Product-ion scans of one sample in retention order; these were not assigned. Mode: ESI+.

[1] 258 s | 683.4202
ion at 89.0584, 24 / ion at 199.1345, 100 / ion at 205.1347, 10 / ion at 219.1228, 9 / ion at 229.1422, 12 / ion at 243.1517, 15 / ion at 331.2120, 10 / ion at 367.2149, 9 / ion at 372.0644, 9 / ion at 441.2718, 9 / ion at 676.8405, 10 / ion at 679.3848, 45 / ion at 680.3887, 94 / ion at 681.3892, 27

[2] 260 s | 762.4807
ion at 133.0865, 12 / ion at 199.1340, 100 / ion at 200.1421, 17 / ion at 229.1474, 10 / ion at 243.1588, 10 / ion at 339.2467, 14 / ion at 435.2789, 11 / ion at 566.3020, 9 / ion at 601.2466, 8 / ion at 705.9774, 12 / ion at 720.1246, 8 / ion at 729.4354, 10 / ion at 752.2191, 8 / ion at 762.4858, 98

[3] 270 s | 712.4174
ion at 124.0846, 6 / ion at 155.0855, 5 / ion at 193.0562, 6 / ion at 193.1286, 6 / ion at 290.0744, 6 / ion at 300.2141, 6 / ion at 328.8488, 5 / ion at 595.3289, 5 / ion at 613.1746, 5 / ion at 643.0673, 5 / ion at 693.4207, 4 / ion at 709.3121, 4 / ion at 709.3848, 6 / ion at 712.4166, 100

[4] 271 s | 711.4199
ion at 87.0444, 9 / ion at 143.1040, 5 / ion at 206.9576, 7 / ion at 324.9026, 5 / ion at 448.1287, 5 / ion at 458.3103, 5 / ion at 498.2352, 5 / ion at 508.2348, 6 / ion at 609.7320, 6 / ion at 623.0340, 10 / ion at 626.3916, 4 / ion at 708.3941, 5 / ion at 709.3956, 8 / ion at 711.4145, 100

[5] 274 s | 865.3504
ion at 174.1808, 9 / ion at 430.1337, 9 / ion at 463.2594, 20 / ion at 650.3769, 9 / ion at 701.3160, 10 / ion at 704.7730, 9 / ion at 735.8613, 14 / ion at 787.3829, 9 / ion at 819.4477, 11 / ion at 821.3033, 10 / ion at 826.2897, 9 / ion at 861.3899, 19 / ion at 862.3935, 13 / ion at 865.3469, 100

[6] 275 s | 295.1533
ion at 85.1010, 10 / ion at 147.0800, 16 / ion at 165.0702, 8 / ion at 171.1266, 14 / ion at 177.1327, 11 / ion at 182.8923, 8 / ion at 203.0638, 10 / ion at 219.0437, 8 / ion at 228.1762, 9 / ion at 233.9872, 8 / ion at 235.1298, 33 / ion at 266.1541, 11 / ion at 269.1947, 8 / ion at 295.1558, 100

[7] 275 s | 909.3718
ion at 133.0936, 8 / ion at 137.0965, 9 / ion at 237.0773, 13 / ion at 283.1492, 11 / ion at 385.0927, 11 / ion at 399.0050, 8 / ion at 429.1245, 8 / ion at 437.1951, 8 / ion at 582.3671, 14 / ion at 793.6608, 11 / ion at 799.8808, 8 / ion at 905.4250, 17 / ion at 907.5786, 9 / ion at 909.3741, 100

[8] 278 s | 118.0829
ion at 76.9322, 100 / ion at 96.0106, 47 / ion at 113.0255, 51

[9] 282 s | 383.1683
ion at 93.0710, 5 / ion at 121.1023, 19 / ion at 122.1048, 5 / ion at 125.0207, 3 / ion at 139.1155, 3 / ion at 161.1362, 4 / ion at 253.1078, 3 / ion at 321.1648, 17 / ion at 322.1738, 6 / ion at 323.1217, 3 / ion at 323.1540, 6 / ion at 323.2020, 4 / ion at 381.1880, 99 / ion at 383.1714, 100

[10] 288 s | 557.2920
ion at 103.0401, 9 / ion at 115.0734, 8 / ion at 117.0914, 15 / ion at 133.0864, 17 / ion at 169.1176, 10 / ion at 175.1321, 9 / ion at 233.1711, 14 / ion at 241.1735, 8 / ion at 341.6997, 9 / ion at 439.1061, 12 / ion at 541.3900, 19 / ion at 543.4213, 19 / ion at 555.2446, 12 / ion at 557.2949, 100

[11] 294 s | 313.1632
ion at 93.0698, 5 / ion at 151.1150, 6 / ion at 153.0527, 5 / ion at 182.0798, 6 / ion at 183.0674, 5 / ion at 209.1172, 10 / ion at 209.7740, 5 / ion at 252.9426, 7 / ion at 254.2436, 5 / ion at 276.2043, 6 / ion at 279.0643, 5 / ion at 303.1891, 6 / ion at 311.1359, 5 / ion at 313.1625, 100

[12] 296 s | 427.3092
ion at 89.0602, 3 / ion at 171.1390, 100 / ion at 172.1429, 11 / ion at 409.2795, 12 / ion at 410.2846, 4

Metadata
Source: Homo sapiens
Instrument: maXis impact HD
Run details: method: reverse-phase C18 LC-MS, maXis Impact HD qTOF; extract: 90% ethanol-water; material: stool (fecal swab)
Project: American Gut Phase 1 - Metabolomics
